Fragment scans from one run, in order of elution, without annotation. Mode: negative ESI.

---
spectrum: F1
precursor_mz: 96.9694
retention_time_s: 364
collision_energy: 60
peaks:
  78.9591: 100
  96.9696: 9

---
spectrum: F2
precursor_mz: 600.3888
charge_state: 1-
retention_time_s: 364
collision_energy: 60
peaks:
  78.9590: 94
  81.9201: 39
  96.9696: 52
  146.0489: 37
  262.8103: 49
  295.7417: 55
  326.2330: 48
  450.0872: 55
  564.4094: 100
  600.3895: 59

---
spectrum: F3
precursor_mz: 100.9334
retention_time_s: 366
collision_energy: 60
peaks:
  59.0138: 2
  73.0294: 3
  83.9309: 14
  100.9336: 100

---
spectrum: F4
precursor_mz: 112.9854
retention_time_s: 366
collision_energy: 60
peaks:
  68.9958: 100
  112.9857: 3

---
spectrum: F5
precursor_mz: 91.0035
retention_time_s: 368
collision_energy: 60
peaks:
  58.9241: 97
  73.5583: 100

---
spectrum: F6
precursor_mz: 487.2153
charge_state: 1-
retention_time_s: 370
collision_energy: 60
peaks:
  68.9958: 100
  71.0137: 1
  78.9590: 27
  96.9696: 16
  99.9260: 13
  108.0218: 2
  112.9856: 44
  116.9285: 27
  257.1473: 1

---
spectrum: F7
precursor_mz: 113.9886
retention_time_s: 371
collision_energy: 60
peaks:
  68.9958: 100
  69.9991: 93
  113.9889: 5

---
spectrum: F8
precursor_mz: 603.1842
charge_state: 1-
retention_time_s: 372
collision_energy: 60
peaks:
  61.9883: 4
  78.9591: 100
  96.9696: 66
  121.0299: 3
  125.0243: 2
  149.0246: 3
  150.0323: 8
  165.0195: 3
  165.0559: 6
  195.0666: 4

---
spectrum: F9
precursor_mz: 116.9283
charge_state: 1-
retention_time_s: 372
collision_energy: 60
peaks:
  73.0294: 2
  99.9258: 91
  116.9286: 100

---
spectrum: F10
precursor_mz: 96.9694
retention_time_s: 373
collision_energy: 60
peaks:
  78.9591: 100
  96.9696: 9

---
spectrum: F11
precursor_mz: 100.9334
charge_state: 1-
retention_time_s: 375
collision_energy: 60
peaks:
  59.0137: 1
  64.0825: 1
  73.0295: 2
  83.9308: 16
  100.9336: 100

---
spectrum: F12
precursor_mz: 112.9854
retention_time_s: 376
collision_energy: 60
peaks:
  68.9958: 100
  112.9856: 2

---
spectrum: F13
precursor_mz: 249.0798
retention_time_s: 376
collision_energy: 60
peaks:
  58.9915: 6
  60.9872: 21
  68.9958: 100
  96.9599: 1
  112.9856: 60
  154.9738: 32
  169.1235: 1
  249.0803: 6

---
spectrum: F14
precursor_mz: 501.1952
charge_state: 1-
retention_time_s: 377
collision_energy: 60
peaks:
  59.0137: 3
  68.9958: 100
  71.0138: 2
  78.9590: 3
  108.0216: 10
  109.0295: 4
  112.9857: 44
  152.0115: 4
  357.0856: 2
  501.1973: 3

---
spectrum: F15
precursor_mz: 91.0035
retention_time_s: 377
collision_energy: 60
peaks:
  73.8400: 89
  75.1739: 97
  87.9040: 100

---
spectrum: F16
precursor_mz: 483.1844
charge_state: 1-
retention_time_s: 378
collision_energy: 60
peaks:
  68.9958: 100
  112.9856: 39

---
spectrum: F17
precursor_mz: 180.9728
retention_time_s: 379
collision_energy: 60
peaks:
  59.0139: 3
  68.9958: 100
  71.0139: 3
  78.9590: 6
  86.9863: 22
  92.9198: 6
  109.0291: 2
  112.9857: 45
  116.8372: 2

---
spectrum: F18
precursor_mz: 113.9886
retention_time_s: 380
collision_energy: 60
peaks:
  68.9958: 100
  69.9991: 99
  113.9889: 5

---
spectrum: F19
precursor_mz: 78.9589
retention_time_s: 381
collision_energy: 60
peaks:
  62.9641: 1
  78.9591: 100

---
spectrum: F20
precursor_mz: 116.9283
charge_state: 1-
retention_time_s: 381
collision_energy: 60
peaks:
  73.0295: 2
  99.9258: 90
  116.9286: 100

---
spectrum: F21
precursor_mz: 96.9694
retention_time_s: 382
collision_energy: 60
peaks:
  78.9591: 100
  96.9696: 9

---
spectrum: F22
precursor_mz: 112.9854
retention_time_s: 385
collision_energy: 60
peaks:
  68.9958: 100
  112.9857: 2

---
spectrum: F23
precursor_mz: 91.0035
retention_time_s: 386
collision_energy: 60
peaks:
  73.9892: 82
  74.8111: 75
  76.2517: 75
  87.9746: 92
  88.6703: 100

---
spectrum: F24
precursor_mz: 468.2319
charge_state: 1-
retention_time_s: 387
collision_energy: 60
peaks:
  68.9958: 100
  112.9856: 40

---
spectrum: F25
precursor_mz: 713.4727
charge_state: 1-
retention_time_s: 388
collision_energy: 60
peaks:
  149.0248: 16
  150.0326: 26
  165.0554: 12
  225.1611: 13
  227.1297: 16
  237.8438: 11
  273.0089: 10
  309.1305: 12
  677.4990: 100
  713.4680: 53

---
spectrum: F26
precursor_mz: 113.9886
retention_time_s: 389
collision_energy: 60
peaks:
  68.9958: 100
  69.9991: 97
  113.9890: 5

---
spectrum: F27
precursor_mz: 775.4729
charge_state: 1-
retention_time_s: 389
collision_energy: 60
peaks:
  78.9591: 100
  96.9696: 83

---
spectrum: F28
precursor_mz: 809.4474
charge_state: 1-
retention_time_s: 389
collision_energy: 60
peaks:
  99.9258: 5
  100.9336: 100
  115.9207: 32
  130.9442: 28

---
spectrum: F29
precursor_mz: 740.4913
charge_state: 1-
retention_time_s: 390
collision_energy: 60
peaks:
  61.9884: 100
  91.4584: 2

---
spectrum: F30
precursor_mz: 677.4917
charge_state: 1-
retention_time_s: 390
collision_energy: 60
peaks:
  68.9957: 36
  112.9858: 33
  225.1600: 40
  345.3733: 30
  376.4224: 31
  389.0278: 28
  473.6874: 30
  528.3757: 31
  628.8276: 32
  677.4966: 100

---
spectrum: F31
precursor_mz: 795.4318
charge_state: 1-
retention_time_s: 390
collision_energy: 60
peaks:
  68.9956: 2
  99.9258: 25
  116.9285: 100

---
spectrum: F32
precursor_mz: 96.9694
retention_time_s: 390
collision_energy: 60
peaks:
  78.9591: 100
  96.9696: 9

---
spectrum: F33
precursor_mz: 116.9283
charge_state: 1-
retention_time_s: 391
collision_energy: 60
peaks:
  73.0294: 2
  99.9258: 90
  116.9286: 100

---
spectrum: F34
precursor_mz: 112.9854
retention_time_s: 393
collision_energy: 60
peaks:
  68.9958: 100
  112.9856: 2

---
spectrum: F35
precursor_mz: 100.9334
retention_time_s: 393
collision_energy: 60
peaks:
  59.0138: 1
  73.0295: 2
  83.9308: 15
  100.9336: 100

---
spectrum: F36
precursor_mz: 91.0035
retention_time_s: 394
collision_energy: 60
peaks:
  58.7361: 90
  62.7640: 100

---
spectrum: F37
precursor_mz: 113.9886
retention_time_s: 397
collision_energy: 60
peaks:
  68.9958: 100
  69.9991: 94
  113.9888: 5

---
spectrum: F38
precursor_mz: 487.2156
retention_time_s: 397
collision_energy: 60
peaks:
  68.9958: 100
  108.0217: 41
  109.0294: 17
  112.9856: 41
  117.0347: 4
  145.0294: 4
  152.0116: 16
  153.0194: 5
  315.0721: 4
  357.0819: 5

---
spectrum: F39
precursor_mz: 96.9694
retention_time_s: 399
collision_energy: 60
peaks:
  78.9591: 100
  96.9696: 9

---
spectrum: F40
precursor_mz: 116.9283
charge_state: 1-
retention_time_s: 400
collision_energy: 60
peaks:
  73.0295: 2
  99.9258: 85
  116.9286: 100

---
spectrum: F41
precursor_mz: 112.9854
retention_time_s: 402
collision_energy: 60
peaks:
  68.9958: 100
  112.9856: 3

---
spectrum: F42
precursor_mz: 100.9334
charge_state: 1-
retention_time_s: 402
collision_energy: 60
peaks:
  57.0043: 1
  59.0138: 1
  73.0295: 2
  83.9309: 16
  100.9336: 100

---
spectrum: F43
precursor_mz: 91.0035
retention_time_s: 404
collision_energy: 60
peaks:
  58.7689: 100

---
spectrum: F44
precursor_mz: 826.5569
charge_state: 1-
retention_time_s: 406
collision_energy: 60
peaks:
  112.0773: 14
  160.0375: 10
  225.1610: 17
  318.0262: 11
  790.5821: 100
  826.5605: 57

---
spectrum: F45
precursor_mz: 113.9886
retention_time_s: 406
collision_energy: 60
peaks:
  68.9958: 100
  69.9991: 95
  113.9888: 4

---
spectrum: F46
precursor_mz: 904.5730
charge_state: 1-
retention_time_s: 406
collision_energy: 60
peaks:
  68.9958: 100
  110.9757: 2
  112.9856: 69
  790.5815: 7

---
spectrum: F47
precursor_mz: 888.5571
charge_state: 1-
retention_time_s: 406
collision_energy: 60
peaks:
  78.9591: 100
  96.9696: 73

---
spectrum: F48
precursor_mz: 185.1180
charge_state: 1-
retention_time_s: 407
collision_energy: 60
peaks:
  59.0138: 32
  88.8692: 10
  99.9259: 28
  114.9515: 16
  116.9285: 54
  185.1183: 100

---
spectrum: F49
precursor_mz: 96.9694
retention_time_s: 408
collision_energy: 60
peaks:
  78.9591: 100
  96.9696: 9

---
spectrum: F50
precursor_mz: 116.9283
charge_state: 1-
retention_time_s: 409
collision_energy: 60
peaks:
  73.0295: 1
  99.9258: 94
  116.9286: 100

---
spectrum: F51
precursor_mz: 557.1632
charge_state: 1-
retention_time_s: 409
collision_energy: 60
peaks:
  57.0344: 1
  59.0138: 2
  68.9957: 3
  78.9591: 100
  81.0343: 1
  96.9696: 65
  125.0247: 2
  163.0759: 1

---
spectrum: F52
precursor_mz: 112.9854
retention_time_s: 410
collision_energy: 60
peaks:
  68.9958: 100
  112.9856: 2

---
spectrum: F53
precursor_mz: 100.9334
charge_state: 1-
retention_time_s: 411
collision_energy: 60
peaks:
  59.0139: 1
  73.0295: 1
  83.9309: 15
  100.9336: 100

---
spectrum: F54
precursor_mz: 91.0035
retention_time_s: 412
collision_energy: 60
peaks:
  62.0268: 82
  62.2934: 88
  75.9302: 84
  89.4371: 100

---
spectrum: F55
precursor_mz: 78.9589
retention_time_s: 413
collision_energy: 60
peaks:
  62.9642: 1
  78.9591: 100

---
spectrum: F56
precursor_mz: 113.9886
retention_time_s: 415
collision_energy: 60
peaks:
  68.9958: 100
  69.9991: 94
  113.9890: 5

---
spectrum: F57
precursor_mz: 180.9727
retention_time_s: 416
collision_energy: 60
peaks:
  59.0138: 1
  68.9958: 100
  69.0345: 4
  71.0137: 2
  78.9590: 3
  86.9864: 18
  92.9200: 4
  112.9856: 41
  123.0083: 1
  136.9836: 1

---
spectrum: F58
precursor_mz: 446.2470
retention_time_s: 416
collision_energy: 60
peaks:
  68.9958: 100
  69.9990: 5
  81.8991: 2
  112.9856: 38
  113.9890: 5
  120.0640: 3
  357.8533: 3
  370.7563: 3
  402.0731: 3

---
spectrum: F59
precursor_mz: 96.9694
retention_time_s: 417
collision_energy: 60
peaks:
  78.9591: 100
  96.9696: 9

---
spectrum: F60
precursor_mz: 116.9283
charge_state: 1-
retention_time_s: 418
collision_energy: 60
peaks:
  73.0295: 1
  99.9258: 86
  116.9286: 100

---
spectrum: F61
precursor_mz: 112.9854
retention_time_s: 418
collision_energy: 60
peaks:
  68.9958: 100
  112.9856: 2

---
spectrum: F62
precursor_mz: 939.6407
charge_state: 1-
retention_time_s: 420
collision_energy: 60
peaks:
  185.2291: 9
  225.1609: 17
  257.8723: 10
  467.7184: 9
  472.4569: 9
  535.7377: 10
  760.2817: 9
  842.5920: 14
  903.6655: 100
  939.6432: 68

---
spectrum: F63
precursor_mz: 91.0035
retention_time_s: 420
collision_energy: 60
peaks:
  50.1659: 100

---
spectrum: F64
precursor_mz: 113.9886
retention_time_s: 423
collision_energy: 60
peaks:
  68.9958: 100
  69.9991: 97
  113.9888: 4

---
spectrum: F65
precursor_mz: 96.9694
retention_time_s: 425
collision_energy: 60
peaks:
  78.9591: 100
  96.9696: 9

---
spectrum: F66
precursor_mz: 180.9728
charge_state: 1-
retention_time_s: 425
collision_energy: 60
peaks:
  59.0139: 2
  68.9958: 100
  71.0140: 1
  78.9591: 3
  84.9906: 1
  86.9864: 24
  92.9197: 2
  96.9699: 1
  112.9856: 43
  166.0275: 1

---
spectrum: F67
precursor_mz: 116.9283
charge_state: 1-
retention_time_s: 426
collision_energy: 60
peaks:
  73.0297: 1
  99.9258: 88
  116.9286: 100

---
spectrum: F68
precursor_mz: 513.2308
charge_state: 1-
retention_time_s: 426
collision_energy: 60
peaks:
  68.9958: 100
  78.9591: 1
  112.9856: 44

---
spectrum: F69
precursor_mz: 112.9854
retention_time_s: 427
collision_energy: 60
peaks:
  68.9958: 100
  112.9856: 3

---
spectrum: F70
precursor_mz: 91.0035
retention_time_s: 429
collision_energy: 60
peaks:
  74.7830: 81
  82.0158: 100

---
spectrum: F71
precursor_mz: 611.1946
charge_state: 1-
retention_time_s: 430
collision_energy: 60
peaks:
  68.9958: 100
  78.9591: 8
  96.9696: 10
  112.9856: 51
  164.9565: 2
  351.8814: 1
  406.9838: 1

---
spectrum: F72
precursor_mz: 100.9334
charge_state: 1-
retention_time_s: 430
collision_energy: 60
peaks:
  59.0138: 1
  73.0294: 1
  83.9309: 18
  100.9336: 100

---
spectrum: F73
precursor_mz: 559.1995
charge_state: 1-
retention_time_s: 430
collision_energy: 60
peaks:
  59.0138: 2
  68.9958: 100
  78.9590: 14
  96.9696: 9
  112.9856: 53
  438.8689: 1

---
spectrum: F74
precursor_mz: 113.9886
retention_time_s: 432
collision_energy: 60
peaks:
  68.9958: 100
  69.9991: 93
  113.9890: 4

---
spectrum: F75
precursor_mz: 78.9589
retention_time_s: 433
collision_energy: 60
peaks:
  62.9641: 1
  78.9591: 100

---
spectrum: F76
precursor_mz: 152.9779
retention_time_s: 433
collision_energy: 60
peaks:
  58.9915: 6
  68.9958: 50
  78.9590: 2
  81.0345: 3
  91.0191: 4
  108.0217: 30
  109.0295: 100
  112.9856: 16

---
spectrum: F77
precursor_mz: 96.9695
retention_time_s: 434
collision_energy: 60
peaks:
  78.9591: 100
  96.9696: 9

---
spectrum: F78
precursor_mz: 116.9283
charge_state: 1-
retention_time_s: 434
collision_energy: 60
peaks:
  73.0294: 1
  99.9258: 90
  116.9286: 100

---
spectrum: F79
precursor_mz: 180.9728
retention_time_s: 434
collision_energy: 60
peaks:
  68.9958: 100
  78.9591: 3
  84.9905: 1
  86.9864: 24
  92.9199: 2
  112.9856: 42

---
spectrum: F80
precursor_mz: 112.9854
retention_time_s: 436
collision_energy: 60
peaks:
  68.9958: 100
  112.9856: 2

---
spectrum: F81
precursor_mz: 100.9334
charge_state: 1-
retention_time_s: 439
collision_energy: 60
peaks:
  59.0138: 1
  73.0294: 1
  83.9309: 16
  98.9322: 1
  100.9336: 100

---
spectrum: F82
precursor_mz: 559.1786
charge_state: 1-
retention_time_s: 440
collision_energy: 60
peaks:
  68.9958: 29
  78.9591: 100
  96.9696: 64
  112.9856: 13

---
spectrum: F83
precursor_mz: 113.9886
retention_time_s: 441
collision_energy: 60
peaks:
  68.9958: 100
  69.9991: 96
  113.9889: 5

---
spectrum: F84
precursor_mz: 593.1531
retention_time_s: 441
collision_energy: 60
peaks:
  68.9957: 2
  83.9307: 2
  99.9259: 11
  100.9336: 100
  112.9856: 1
  115.9207: 33
  130.9442: 21
  143.0506: 2
  227.0719: 4

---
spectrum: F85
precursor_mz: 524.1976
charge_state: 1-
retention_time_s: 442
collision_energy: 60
peaks:
  61.9884: 100
  181.0874: 2

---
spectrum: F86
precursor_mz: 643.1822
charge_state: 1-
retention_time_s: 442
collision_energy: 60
peaks:
  68.9957: 20
  78.9590: 2
  84.9905: 1
  86.9865: 2
  108.0220: 1
  112.9856: 100
  139.9250: 1
  235.2373: 1
  363.1243: 2
  490.7589: 2

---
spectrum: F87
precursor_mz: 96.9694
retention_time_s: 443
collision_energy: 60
peaks:
  78.9591: 100
  96.9696: 9

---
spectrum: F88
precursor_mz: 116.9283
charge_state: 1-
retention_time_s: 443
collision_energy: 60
peaks:
  73.0295: 1
  99.9258: 87
  100.9260: 1
  116.9286: 100

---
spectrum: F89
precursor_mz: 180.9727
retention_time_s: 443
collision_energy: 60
peaks:
  59.0139: 1
  68.9958: 100
  71.0139: 2
  78.9592: 3
  84.9908: 1
  86.9864: 22
  92.9203: 2
  112.9856: 41

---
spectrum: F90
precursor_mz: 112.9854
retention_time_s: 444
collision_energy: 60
peaks:
  68.9958: 100
  112.9856: 2

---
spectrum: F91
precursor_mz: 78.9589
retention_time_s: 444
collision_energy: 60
peaks:
  62.9642: 1
  78.9591: 100

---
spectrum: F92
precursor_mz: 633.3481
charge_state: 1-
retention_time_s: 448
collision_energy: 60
peaks:
  59.0139: 100
  68.9958: 10
  112.9854: 5
  116.9286: 3
  128.0083: 1
  185.1183: 86
  311.2969: 1
  315.1809: 2
  447.2224: 2
  601.8299: 1

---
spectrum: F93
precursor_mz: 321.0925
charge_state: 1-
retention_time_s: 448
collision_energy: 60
peaks:
  59.0139: 80
  68.9958: 100
  108.9907: 3
  112.9857: 45
  116.9286: 4
  185.1183: 74
  189.0898: 2
  225.1110: 3
  227.1067: 32
  253.1054: 6

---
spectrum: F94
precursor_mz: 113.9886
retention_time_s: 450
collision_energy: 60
peaks:
  68.9958: 100
  69.9991: 96
  113.9889: 5

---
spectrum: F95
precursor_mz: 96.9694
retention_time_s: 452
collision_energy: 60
peaks:
  78.9590: 100
  96.9696: 10

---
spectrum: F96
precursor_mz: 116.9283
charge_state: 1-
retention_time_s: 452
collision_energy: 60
peaks:
  99.9258: 88
  116.9286: 100

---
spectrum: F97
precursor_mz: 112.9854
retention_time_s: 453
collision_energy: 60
peaks:
  68.9958: 100
  112.9856: 2

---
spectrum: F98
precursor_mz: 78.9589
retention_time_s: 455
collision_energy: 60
peaks:
  62.9641: 1
  78.9591: 100

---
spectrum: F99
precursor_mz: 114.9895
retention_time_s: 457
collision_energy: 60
peaks:
  68.9958: 100
  69.9991: 3
  97.9313: 20
  114.9899: 3

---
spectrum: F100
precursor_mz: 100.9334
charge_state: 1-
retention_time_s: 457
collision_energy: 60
peaks:
  59.0137: 1
  73.0296: 1
  83.9309: 16
  100.9336: 100

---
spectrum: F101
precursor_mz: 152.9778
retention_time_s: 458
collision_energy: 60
peaks:
  58.9915: 9
  68.9957: 63
  78.9588: 3
  81.0346: 4
  82.0057: 2
  91.0188: 4
  96.1297: 1
  108.0217: 30
  109.0295: 100
  112.9856: 20

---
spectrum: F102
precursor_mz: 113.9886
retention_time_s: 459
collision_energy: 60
peaks:
  68.9958: 100
  69.9991: 96
  113.9889: 5

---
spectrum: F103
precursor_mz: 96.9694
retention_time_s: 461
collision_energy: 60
peaks:
  78.9591: 100
  96.9696: 9

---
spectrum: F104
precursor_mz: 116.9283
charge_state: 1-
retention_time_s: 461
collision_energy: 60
peaks:
  73.0294: 1
  99.9258: 89
  116.9286: 100

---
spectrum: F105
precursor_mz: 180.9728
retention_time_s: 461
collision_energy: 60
peaks:
  68.9958: 100
  78.9592: 1
  84.9909: 1
  86.9864: 23
  92.9201: 2
  112.9856: 43

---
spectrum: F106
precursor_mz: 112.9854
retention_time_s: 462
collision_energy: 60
peaks:
  68.9958: 100
  112.9856: 3

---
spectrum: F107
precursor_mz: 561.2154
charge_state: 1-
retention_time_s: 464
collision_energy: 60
peaks:
  59.0139: 1
  68.9958: 100
  78.9590: 7
  96.9694: 4
  102.9135: 1
  112.9856: 58
  183.1022: 1
  357.7578: 1
  417.2666: 1

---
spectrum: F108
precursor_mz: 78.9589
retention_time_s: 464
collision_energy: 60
peaks:
  62.9642: 1
  78.9591: 100

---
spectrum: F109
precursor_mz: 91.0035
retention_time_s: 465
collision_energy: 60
peaks:
  51.4716: 91
  62.2677: 81
  81.1301: 100

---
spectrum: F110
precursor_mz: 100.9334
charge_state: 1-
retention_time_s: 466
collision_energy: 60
peaks:
  59.0137: 1
  73.0294: 1
  83.9308: 16
  98.9321: 1
  100.9336: 100

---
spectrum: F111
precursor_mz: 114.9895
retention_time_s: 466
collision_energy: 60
peaks:
  68.9958: 100
  69.9992: 3
  97.9314: 21
  114.9897: 3

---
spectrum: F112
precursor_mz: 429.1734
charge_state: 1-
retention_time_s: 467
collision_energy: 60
peaks:
  68.9958: 100
  71.9573: 1
  71.9897: 1
  80.9750: 1
  112.9855: 44
  244.8310: 2
  386.4774: 2

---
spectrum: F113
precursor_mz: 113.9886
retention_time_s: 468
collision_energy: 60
peaks:
  68.9958: 100
  69.9991: 92
  113.9889: 5

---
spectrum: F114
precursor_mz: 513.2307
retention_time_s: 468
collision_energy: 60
peaks:
  68.9958: 100
  78.9590: 20
  96.9695: 12
  112.9856: 44
  130.0598: 2
  253.0292: 3
  270.9499: 2
  301.9916: 3
  355.0145: 3
  486.0882: 3

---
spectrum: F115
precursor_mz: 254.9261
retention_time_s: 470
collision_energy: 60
peaks:
  78.9590: 100
  82.8808: 2
  111.1124: 1
  112.9857: 3
  148.8746: 2
  164.8949: 3
  186.9393: 26

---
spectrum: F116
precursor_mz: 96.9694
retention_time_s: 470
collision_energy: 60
peaks:
  78.9590: 100
  96.9696: 9

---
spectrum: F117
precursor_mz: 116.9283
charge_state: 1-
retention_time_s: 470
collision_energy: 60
peaks:
  73.0294: 1
  99.9258: 90
  116.9286: 100

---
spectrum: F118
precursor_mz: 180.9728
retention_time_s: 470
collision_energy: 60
peaks:
  68.9958: 100
  78.9591: 2
  86.9864: 22
  92.9201: 2
  112.9856: 38

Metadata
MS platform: Thermo Q Exactive Orbitrap
Preparation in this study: Freeze-dried leaf powder extracted with cold 80% ethanol, sonicated, dried and reconstituted in 50% methanol; UHPLC BEH C18 with water/methanol 0.1% formic acid gradient, Q Exactive Orbitrap, positive and negative modes.
Run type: pooled QC
Method: negative mode
Run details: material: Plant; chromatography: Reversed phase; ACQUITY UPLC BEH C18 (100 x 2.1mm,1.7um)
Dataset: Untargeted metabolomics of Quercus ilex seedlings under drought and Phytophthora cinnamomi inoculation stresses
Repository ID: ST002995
